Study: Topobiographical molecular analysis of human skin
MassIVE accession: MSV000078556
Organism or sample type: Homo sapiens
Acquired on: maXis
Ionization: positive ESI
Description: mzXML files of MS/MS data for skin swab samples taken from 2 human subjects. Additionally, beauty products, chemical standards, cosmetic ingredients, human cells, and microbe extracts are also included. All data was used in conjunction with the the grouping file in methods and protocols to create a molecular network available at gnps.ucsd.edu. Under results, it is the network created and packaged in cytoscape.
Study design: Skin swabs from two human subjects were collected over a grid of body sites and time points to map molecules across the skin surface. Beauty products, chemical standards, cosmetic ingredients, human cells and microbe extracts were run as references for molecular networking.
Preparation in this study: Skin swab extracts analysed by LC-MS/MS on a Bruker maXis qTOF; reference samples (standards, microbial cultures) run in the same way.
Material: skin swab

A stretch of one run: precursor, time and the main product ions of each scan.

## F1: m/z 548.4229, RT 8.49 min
548.422; 100.0 | 542.896; 17.2 | 542.386; 25.3 | 540.914; 22.7 | 540.411; 61.6 | 539.910; 73.2 | 269.717; 18.9 | 173.152; 39.0 | 117.090; 17.4 | 115.109; 21.8

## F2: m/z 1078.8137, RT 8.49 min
1078.820; 100.0 | 709.889; 10.7 | 466.330; 8.1 | 401.301; 8.9 | 304.985; 8.1 | 231.193; 12.2 | 227.057; 8.1 | 220.187; 10.0 | 175.141; 8.9 | 119.083; 9.6

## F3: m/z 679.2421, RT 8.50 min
677.471; 4.6 | 480.339; 2.6 | 367.137; 5.4 | 366.138; 24.6 | 365.134; 100.0 | 351.173; 2.5 | 338.107; 15.0 | 337.104; 56.5 | 239.146; 2.4 | 138.101; 2.3

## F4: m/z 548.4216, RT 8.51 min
548.426; 100.0 | 542.893; 16.7 | 542.395; 23.7 | 540.917; 24.6 | 540.414; 58.9 | 539.912; 87.0 | 269.718; 16.0 | 243.173; 17.2 | 233.177; 13.9 | 173.153; 32.7

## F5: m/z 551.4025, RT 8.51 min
551.403; 100.0 | 549.422; 24.3 | 548.930; 85.1 | 548.428; 37.2 | 542.891; 30.6 | 542.392; 27.3 | 540.916; 28.2 | 540.415; 43.9 | 539.914; 22.3 | 301.212; 23.6

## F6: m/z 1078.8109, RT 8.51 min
1078.817; 100.0 | 1061.802; 7.0 | 357.159; 5.9 | 319.220; 5.9 | 233.170; 6.2 | 192.942; 5.9 | 173.153; 6.8 | 128.064; 6.5 | 115.116; 7.6 | 107.091; 6.2

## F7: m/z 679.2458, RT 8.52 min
677.464; 4.6 | 513.517; 2.8 | 368.140; 3.2 | 367.138; 8.7 | 366.138; 24.6 | 365.135; 100.0 | 344.248; 3.4 | 338.106; 13.3 | 337.104; 54.5 | 243.101; 3.9

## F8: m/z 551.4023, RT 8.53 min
551.405; 100.0 | 549.425; 36.1 | 548.931; 46.4 | 548.422; 47.4 | 542.893; 22.6 | 542.387; 23.3 | 540.912; 21.1 | 540.413; 46.6 | 539.914; 28.1 | 173.152; 18.3

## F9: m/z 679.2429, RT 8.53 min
677.458; 6.8 | 676.602; 2.7 | 367.148; 3.2 | 366.139; 23.7 | 365.134; 100.0 | 339.110; 5.2 | 338.105; 7.9 | 337.104; 34.6 | 301.219; 2.6 | 235.133; 2.7

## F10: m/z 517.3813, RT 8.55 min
517.384; 100.0 | 515.340; 18.7 | 409.254; 8.2 | 365.168; 9.1 | 277.802; 8.2 | 234.113; 14.0 | 233.115; 9.1 | 227.165; 7.6 | 217.080; 7.6 | 124.053; 7.9

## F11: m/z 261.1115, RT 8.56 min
261.109; 100.0 | 259.091; 5.6 | 226.154; 7.4 | 207.137; 7.4 | 149.094; 11.5

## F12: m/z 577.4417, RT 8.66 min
577.446; 100.0 | 569.944; 14.3 | 569.441; 38.5 | 568.929; 43.2 | 365.131; 19.6 | 338.107; 16.3 | 337.105; 74.4 | 298.735; 13.6 | 261.111; 15.0 | 233.079; 12.6

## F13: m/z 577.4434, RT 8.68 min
577.447; 100.0 | 575.421; 10.7 | 571.909; 21.7 | 571.413; 9.9 | 569.936; 11.1 | 569.433; 27.4 | 568.934; 59.4 | 338.111; 12.1 | 261.112; 17.5 | 173.149; 10.3

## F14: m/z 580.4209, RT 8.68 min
580.428; 100.0 | 578.448; 40.0 | 577.949; 83.4 | 577.447; 78.1 | 572.920; 21.9 | 571.411; 20.0 | 569.931; 24.5 | 569.432; 53.2 | 568.935; 29.0 | 173.154; 30.2

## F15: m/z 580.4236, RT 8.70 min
580.427; 100.0 | 578.452; 31.0 | 577.950; 47.5 | 577.446; 37.4 | 571.912; 21.8 | 571.406; 15.3 | 569.938; 22.7 | 569.435; 48.4 | 568.933; 22.9 | 173.152; 32.2

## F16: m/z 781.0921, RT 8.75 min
781.089; 100.0 | 779.563; 17.2 | 778.560; 28.1 | 661.454; 16.7 | 366.139; 21.4 | 365.137; 41.7 | 175.135; 24.0 | 173.154; 21.4 | 117.088; 17.2 | 115.112; 24.0

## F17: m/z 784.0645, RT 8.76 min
784.071; 50.0 | 782.088; 24.8 | 781.598; 49.1 | 781.098; 100.0 | 780.585; 65.0 | 366.129; 23.9 | 365.133; 43.2 | 337.104; 26.9 | 234.176; 20.9 | 115.108; 24.4

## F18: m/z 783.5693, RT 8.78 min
783.566; 83.2 | 781.598; 54.9 | 781.092; 100.0 | 780.595; 63.6 | 779.585; 17.8 | 365.136; 38.0 | 337.106; 23.9 | 267.159; 13.1 | 173.152; 46.5 | 117.090; 16.2

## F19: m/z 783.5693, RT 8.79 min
783.569; 95.4 | 781.595; 56.8 | 781.093; 100.0 | 780.592; 85.6 | 366.140; 7.8 | 365.133; 24.2 | 338.108; 10.2 | 337.102; 20.9 | 173.152; 11.2 | 115.109; 12.6

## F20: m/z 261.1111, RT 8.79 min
261.110; 100.0 | 259.167; 7.3 | 227.160; 12.3 | 227.117; 9.6 | 225.138; 7.3 | 191.148; 11.9 | 179.030; 10.0 | 167.107; 7.7 | 135.002; 8.4 | 107.968; 8.4

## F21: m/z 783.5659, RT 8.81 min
783.574; 87.8 | 781.594; 100.0 | 781.100; 80.1 | 780.593; 93.9 | 471.312; 11.3 | 365.136; 43.4 | 338.110; 17.9 | 337.103; 52.7 | 173.153; 20.1 | 117.092; 15.2

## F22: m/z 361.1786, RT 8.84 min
243.100; 3.0 | 164.079; 11.9 | 163.075; 100.0 | 106.036; 2.6 | 105.033; 25.9

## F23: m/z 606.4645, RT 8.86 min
606.471; 100.0 | 604.404; 11.5 | 598.457; 25.4 | 597.954; 32.6 | 366.135; 25.2 | 365.135; 45.3 | 337.106; 14.3 | 269.718; 11.1 | 173.152; 17.1 | 115.111; 11.3

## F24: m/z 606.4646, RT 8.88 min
606.468; 100.0 | 600.435; 7.5 | 598.954; 7.1 | 598.457; 20.8 | 597.954; 29.0 | 366.138; 5.6 | 365.133; 6.9 | 261.105; 11.6 | 173.152; 18.8 | 117.089; 7.3

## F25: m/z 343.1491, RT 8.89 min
340.393; 9.0 | 307.194; 9.0 | 303.048; 8.2 | 165.083; 7.8 | 164.078; 14.1 | 163.075; 100.0 | 161.135; 7.8 | 127.109; 8.2 | 106.031; 7.5 | 105.033; 58.8

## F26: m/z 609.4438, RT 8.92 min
609.446; 100.0 | 607.469; 38.0 | 606.969; 55.9 | 606.469; 81.5 | 600.433; 13.9 | 598.454; 18.2 | 597.956; 22.2 | 233.173; 9.4 | 173.153; 20.1 | 115.111; 10.2

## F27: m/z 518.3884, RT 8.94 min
518.388; 100.0 | 477.304; 18.8 | 354.092; 10.6 | 255.156; 11.0 | 234.117; 17.9 | 233.113; 54.6 | 177.133; 11.0 | 177.091; 16.5 | 177.032; 11.0 | 173.081; 11.5

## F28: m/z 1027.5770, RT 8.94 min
1027.572; 6.4 | 686.434; 10.6 | 685.432; 9.6 | 533.360; 4.8 | 497.275; 4.5 | 496.263; 4.6 | 495.275; 5.1 | 367.138; 4.6 | 366.138; 18.3 | 365.135; 100.0

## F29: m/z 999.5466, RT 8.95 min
698.469; 5.2 | 686.442; 10.4 | 685.432; 9.4 | 647.361; 5.2 | 507.837; 5.2 | 429.239; 5.4 | 365.131; 6.2 | 338.105; 23.7 | 337.103; 100.0 | 269.716; 5.4

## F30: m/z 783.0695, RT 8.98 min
783.069; 98.9 | 781.093; 96.7 | 780.591; 100.0 | 772.579; 7.7 | 365.134; 12.8 | 337.099; 9.1 | 233.176; 13.5 | 231.196; 11.7 | 173.151; 25.0 | 115.110; 12.1

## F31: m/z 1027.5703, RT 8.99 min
686.451; 7.5 | 685.434; 22.6 | 663.449; 7.1 | 535.370; 6.1 | 366.139; 25.7 | 365.136; 100.0 | 364.922; 5.0 | 261.114; 5.0 | 243.097; 5.2 | 226.273; 5.4

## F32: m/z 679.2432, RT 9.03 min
664.458; 4.5 | 663.453; 7.7 | 439.200; 2.6 | 383.141; 2.2 | 367.140; 5.0 | 366.137; 28.3 | 365.135; 100.0 | 339.110; 3.3 | 338.107; 14.7 | 337.103; 48.2

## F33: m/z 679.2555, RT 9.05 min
664.454; 2.3 | 663.453; 3.7 | 383.139; 3.0 | 367.139; 4.6 | 366.138; 23.4 | 365.134; 100.0 | 339.114; 2.1 | 338.107; 15.6 | 337.103; 53.1

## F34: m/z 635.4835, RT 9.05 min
635.490; 100.0 | 633.439; 14.1 | 627.475; 19.4 | 626.979; 14.4 | 365.131; 22.2 | 337.107; 15.9 | 283.264; 12.8 | 261.110; 10.3 | 233.175; 11.9 | 173.152; 12.5

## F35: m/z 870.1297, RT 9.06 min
870.136; 100.0 | 868.156; 78.7 | 867.659; 59.8 | 866.678; 18.0 | 365.132; 14.8 | 310.226; 11.1 | 255.226; 15.2 | 231.192; 19.7 | 173.150; 16.4 | 115.110; 17.2

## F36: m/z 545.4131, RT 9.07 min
545.413; 100.0 | 543.422; 11.4 | 543.377; 10.3 | 365.146; 8.9 | 337.101; 8.9 | 262.146; 8.5 | 261.141; 19.6 | 203.065; 11.4 | 175.162; 8.9 | 122.987; 8.9

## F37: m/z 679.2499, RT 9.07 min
677.482; 2.2 | 664.451; 3.7 | 495.264; 2.2 | 439.202; 3.8 | 367.143; 5.9 | 366.138; 21.8 | 365.135; 100.0 | 338.103; 11.7 | 337.104; 46.8 | 207.137; 2.1

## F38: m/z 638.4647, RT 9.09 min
638.469; 100.0 | 636.494; 50.5 | 635.989; 86.3 | 635.487; 89.4 | 627.976; 10.4 | 627.479; 21.3 | 626.976; 12.9 | 231.192; 10.8 | 173.152; 15.4 | 115.112; 14.3

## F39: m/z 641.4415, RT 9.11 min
641.450; 29.7 | 639.474; 33.7 | 638.971; 81.3 | 638.469; 100.0 | 637.967; 92.8 | 629.953; 12.8 | 629.451; 18.4 | 411.358; 15.9 | 337.096; 12.2 | 214.152; 11.5

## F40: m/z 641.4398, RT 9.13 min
641.446; 27.0 | 639.470; 11.5 | 638.969; 42.8 | 638.798; 6.4 | 638.469; 100.0 | 637.965; 65.8 | 629.446; 5.9 | 411.361; 6.4 | 173.154; 5.6 | 117.090; 7.2

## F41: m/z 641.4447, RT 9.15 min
641.443; 41.2 | 639.926; 7.6 | 639.470; 28.8 | 638.972; 39.7 | 638.466; 89.2 | 637.965; 100.0 | 629.951; 8.7 | 429.274; 7.4 | 231.189; 10.2 | 173.153; 8.1

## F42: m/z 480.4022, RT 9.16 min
466.390; 13.0 | 465.378; 20.4 | 366.106; 10.7 | 337.097; 23.0 | 180.112; 16.7 | 179.105; 100.0 | 161.095; 16.3 | 141.113; 30.7 | 121.061; 11.1 | 111.042; 15.9

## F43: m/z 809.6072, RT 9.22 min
809.612; 100.0 | 803.641; 14.1 | 366.144; 14.9 | 365.137; 50.6 | 337.103; 13.7 | 283.255; 14.5 | 233.173; 12.5 | 175.132; 14.1 | 173.153; 26.1 | 117.091; 17.4

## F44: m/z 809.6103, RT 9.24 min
809.610; 100.0 | 807.595; 22.8 | 807.554; 25.0 | 807.080; 21.7 | 801.604; 27.8 | 365.136; 57.8 | 337.098; 20.6 | 283.262; 52.8 | 173.153; 48.9 | 115.112; 20.6

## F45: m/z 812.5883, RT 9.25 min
812.593; 94.1 | 810.619; 42.0 | 810.112; 100.0 | 809.611; 92.6 | 809.534; 12.5 | 366.130; 14.0 | 365.133; 33.9 | 173.150; 21.4 | 122.079; 10.1 | 117.089; 17.1

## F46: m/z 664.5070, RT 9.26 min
664.511; 100.0 | 656.499; 19.0 | 655.989; 21.5 | 520.415; 10.9 | 365.132; 12.8 | 353.072; 10.9 | 337.101; 12.4 | 173.155; 16.4 | 115.110; 10.2 | 101.098; 15.0

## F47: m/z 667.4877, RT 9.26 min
667.486; 64.1 | 665.505; 34.9 | 665.012; 80.1 | 664.513; 100.0 | 658.986; 12.3 | 656.503; 17.8 | 656.000; 20.2 | 365.141; 22.3 | 173.153; 12.3 | 115.113; 15.1

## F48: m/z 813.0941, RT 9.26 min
813.098; 59.8 | 811.128; 44.3 | 810.617; 75.9 | 810.118; 100.0 | 809.611; 73.7 | 365.133; 34.6 | 337.103; 16.2 | 175.134; 15.4 | 173.154; 23.3 | 115.110; 22.9

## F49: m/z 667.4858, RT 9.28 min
667.489; 86.2 | 665.512; 45.7 | 665.010; 69.9 | 664.510; 100.0 | 656.997; 9.4 | 655.991; 21.1 | 365.135; 11.3 | 353.073; 8.9 | 173.152; 17.6 | 115.110; 9.3

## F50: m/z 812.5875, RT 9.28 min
812.595; 64.3 | 810.612; 37.8 | 810.120; 100.0 | 809.613; 53.1 | 801.594; 7.7 | 499.332; 5.6 | 365.136; 53.3 | 175.132; 7.7 | 173.154; 11.6 | 115.111; 16.5

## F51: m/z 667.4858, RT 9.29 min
667.491; 73.1 | 665.512; 39.2 | 665.011; 100.0 | 664.509; 91.5 | 656.498; 10.7 | 655.997; 11.0 | 365.131; 9.3 | 231.194; 12.5 | 173.154; 17.3 | 115.112; 8.1

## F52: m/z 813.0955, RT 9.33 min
813.096; 50.2 | 811.120; 47.8 | 810.618; 88.1 | 810.117; 97.1 | 809.616; 100.0 | 337.103; 10.3 | 233.174; 9.2 | 175.134; 11.9 | 173.153; 19.7 | 115.110; 16.4

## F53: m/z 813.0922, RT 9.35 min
813.095; 36.5 | 811.115; 24.7 | 810.619; 56.2 | 810.116; 100.0 | 809.614; 78.5 | 499.376; 12.9 | 499.336; 12.6 | 173.150; 16.2 | 117.090; 15.7 | 115.113; 17.7

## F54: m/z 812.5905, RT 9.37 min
812.595; 73.2 | 810.619; 56.6 | 810.117; 100.0 | 809.615; 84.9 | 349.260; 5.2 | 233.172; 5.1 | 231.194; 6.2 | 175.132; 5.4 | 173.153; 20.7 | 115.109; 8.1

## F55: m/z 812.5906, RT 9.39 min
812.595; 100.0 | 810.619; 52.9 | 810.116; 91.9 | 809.614; 87.8 | 801.078; 6.0 | 365.135; 5.5 | 174.157; 7.3 | 173.152; 15.5 | 117.093; 7.9 | 115.111; 9.9

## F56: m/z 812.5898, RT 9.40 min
812.592; 100.0 | 810.620; 43.8 | 810.115; 92.5 | 809.614; 88.5 | 801.103; 6.9 | 365.134; 11.5 | 233.174; 5.2 | 173.151; 15.5 | 117.090; 7.9 | 115.111; 5.5

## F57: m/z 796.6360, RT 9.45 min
796.634; 100.0 | 794.585; 22.3 | 794.514; 20.1 | 793.591; 17.9 | 793.113; 20.6 | 337.103; 25.0 | 323.293; 22.8 | 234.174; 19.0 | 117.089; 21.2 | 115.110; 21.7

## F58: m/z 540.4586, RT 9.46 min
538.422; 9.5 | 522.488; 10.8 | 504.477; 8.6 | 250.252; 17.7 | 212.136; 11.1 | 211.132; 100.0 | 193.121; 18.8 | 175.110; 21.9 | 135.004; 6.6 | 129.049; 8.9

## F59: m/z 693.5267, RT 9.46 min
693.533; 100.0 | 691.512; 16.4 | 690.681; 13.9 | 686.031; 13.6 | 685.511; 14.6 | 381.106; 16.8 | 255.223; 15.7 | 141.116; 16.8 | 117.088; 20.0 | 115.109; 15.7

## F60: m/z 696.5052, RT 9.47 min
696.513; 61.7 | 694.532; 59.6 | 694.031; 75.2 | 693.532; 100.0 | 686.007; 13.5 | 507.390; 13.5 | 445.320; 13.1 | 381.110; 28.7 | 337.102; 12.1 | 173.154; 16.3

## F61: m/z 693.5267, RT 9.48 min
693.533; 100.0 | 690.496; 4.9 | 688.520; 5.2 | 685.518; 7.1 | 685.026; 8.0 | 381.109; 14.4 | 365.130; 7.6 | 352.214; 4.8 | 173.154; 11.0 | 115.111; 4.8

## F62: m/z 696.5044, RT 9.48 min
696.512; 100.0 | 694.533; 53.8 | 694.031; 71.5 | 693.530; 91.3 | 685.519; 12.8 | 661.428; 11.0 | 381.111; 14.1 | 337.100; 16.9 | 309.283; 12.8 | 173.156; 17.7

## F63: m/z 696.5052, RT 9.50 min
696.510; 100.0 | 694.530; 39.0 | 694.031; 62.8 | 693.530; 82.9 | 685.519; 7.7 | 685.015; 6.8 | 381.112; 6.7 | 231.194; 8.3 | 117.091; 7.2 | 115.110; 8.5

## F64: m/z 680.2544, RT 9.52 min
367.140; 4.0 | 366.139; 23.8 | 365.136; 100.0 | 338.106; 12.2 | 337.104; 56.4

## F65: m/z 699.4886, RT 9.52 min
699.490; 30.5 | 697.512; 16.7 | 697.011; 44.7 | 696.510; 100.0 | 696.011; 82.2 | 429.278; 6.5 | 377.243; 5.9 | 365.140; 5.7 | 173.156; 5.7 | 115.111; 7.3

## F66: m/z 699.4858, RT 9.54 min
699.487; 29.0 | 697.509; 17.7 | 697.183; 4.8 | 697.012; 54.0 | 696.508; 100.0 | 696.007; 78.4 | 343.155; 5.0 | 173.152; 5.4 | 163.074; 7.1 | 115.111; 5.3

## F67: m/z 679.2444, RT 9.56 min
367.142; 4.2 | 366.138; 26.8 | 365.135; 100.0 | 339.109; 2.6 | 338.106; 13.9 | 337.103; 50.8

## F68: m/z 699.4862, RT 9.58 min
699.491; 36.2 | 697.517; 20.9 | 697.009; 55.8 | 696.511; 100.0 | 696.007; 71.1 | 688.494; 6.8 | 365.129; 7.3 | 343.153; 5.5 | 233.179; 5.5 | 163.075; 10.5

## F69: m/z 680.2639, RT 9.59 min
678.503; 2.4 | 367.141; 7.0 | 366.138; 24.1 | 365.135; 100.0 | 339.112; 3.2 | 338.107; 10.8 | 337.103; 50.0 | 173.152; 3.1

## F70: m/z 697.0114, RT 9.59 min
697.011; 61.4 | 695.033; 16.4 | 694.532; 74.6 | 694.031; 100.0 | 693.529; 74.7 | 686.013; 10.3 | 685.013; 10.8 | 173.154; 25.7 | 117.091; 14.6 | 115.110; 12.3

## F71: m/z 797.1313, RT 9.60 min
797.135; 100.0 | 795.625; 30.4 | 794.593; 13.8 | 793.495; 14.2 | 535.475; 11.9 | 424.327; 15.4 | 387.294; 10.7 | 323.290; 32.4 | 313.270; 10.7 | 115.112; 22.5

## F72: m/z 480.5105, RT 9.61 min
480.512; 100.0 | 460.257; 10.0 | 435.358; 10.4 | 337.110; 21.9 | 284.918; 11.5 | 256.262; 16.3 | 141.112; 46.3 | 135.008; 9.3 | 134.024; 9.3 | 102.094; 11.1

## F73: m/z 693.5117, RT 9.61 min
691.495; 28.7 | 690.537; 36.0 | 686.011; 45.6 | 685.515; 33.1 | 685.013; 37.5 | 381.111; 100.0 | 255.229; 33.1 | 173.153; 78.7 | 117.091; 78.7 | 115.109; 33.8

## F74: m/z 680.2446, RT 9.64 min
367.142; 3.6 | 366.139; 20.8 | 365.135; 100.0 | 339.109; 2.7 | 338.106; 9.2 | 337.104; 45.2

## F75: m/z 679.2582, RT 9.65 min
367.144; 3.9 | 366.138; 28.1 | 365.135; 100.0 | 339.109; 3.1 | 338.106; 13.3 | 337.103; 63.8 | 173.158; 2.1

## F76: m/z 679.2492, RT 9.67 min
367.145; 3.0 | 366.138; 17.3 | 365.135; 100.0 | 339.109; 2.1 | 338.107; 7.6 | 337.102; 40.4 | 243.172; 2.2

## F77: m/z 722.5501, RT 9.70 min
722.551; 100.0 | 719.548; 12.0 | 714.045; 11.0 | 382.110; 22.2 | 381.107; 35.0 | 366.137; 10.4 | 283.261; 19.6 | 173.156; 18.3 | 117.091; 11.2 | 115.113; 18.0

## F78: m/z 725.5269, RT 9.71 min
725.530; 78.4 | 723.557; 44.2 | 723.182; 12.5 | 723.052; 86.5 | 722.552; 100.0 | 722.329; 11.5 | 382.110; 12.5 | 381.111; 24.1 | 173.153; 18.2 | 117.090; 18.9

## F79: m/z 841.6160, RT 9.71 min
841.623; 100.0 | 839.636; 52.1 | 839.133; 67.9 | 838.638; 67.3 | 837.649; 14.3 | 429.285; 16.6 | 231.197; 13.5 | 173.152; 24.4 | 117.089; 14.9 | 115.111; 24.4

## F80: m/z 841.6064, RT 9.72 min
841.613; 47.6 | 839.639; 77.4 | 839.135; 100.0 | 838.633; 65.6 | 365.143; 15.3 | 233.172; 15.1 | 231.191; 13.2 | 173.149; 22.0 | 117.091; 13.4 | 115.110; 15.1

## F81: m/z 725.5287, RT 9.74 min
725.531; 71.2 | 723.552; 37.3 | 723.055; 100.0 | 722.554; 92.2 | 722.326; 7.6 | 714.535; 10.3 | 381.108; 7.9 | 231.199; 7.0 | 173.152; 20.8 | 117.091; 9.5

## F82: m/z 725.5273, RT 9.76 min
725.532; 73.5 | 723.557; 59.7 | 723.055; 100.0 | 722.553; 96.8 | 714.039; 12.9 | 382.110; 9.8 | 381.109; 11.9 | 175.132; 9.4 | 173.151; 10.7 | 115.111; 11.7

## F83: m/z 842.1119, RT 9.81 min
842.113; 61.3 | 840.135; 16.4 | 839.645; 99.4 | 839.138; 100.0 | 838.643; 90.2 | 366.141; 13.1 | 289.233; 13.1 | 233.178; 12.8 | 173.153; 38.4 | 115.108; 15.7

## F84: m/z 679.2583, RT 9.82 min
367.141; 4.5 | 366.137; 22.4 | 365.134; 100.0 | 339.108; 2.0 | 338.107; 15.4 | 337.104; 56.8

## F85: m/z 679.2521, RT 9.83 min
367.139; 2.9 | 366.136; 20.2 | 365.135; 100.0 | 339.112; 2.4 | 338.108; 10.4 | 337.103; 44.8

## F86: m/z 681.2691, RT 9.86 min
367.142; 5.5 | 366.139; 22.8 | 365.135; 100.0 | 339.110; 4.0 | 338.107; 9.3 | 337.102; 49.0 | 270.975; 2.8

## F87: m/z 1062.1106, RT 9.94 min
581.295; 5.7 | 416.069; 9.8 | 319.152; 6.3 | 276.154; 5.7 | 252.145; 6.3 | 169.084; 5.9 | 142.115; 14.3 | 141.112; 100.0 | 129.076; 5.7 | 112.085; 16.5

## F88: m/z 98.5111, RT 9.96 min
98.510; 100.0 | 90.507; 4.4 | 90.011; 9.9 | 89.506; 18.1 | 88.509; 3.8
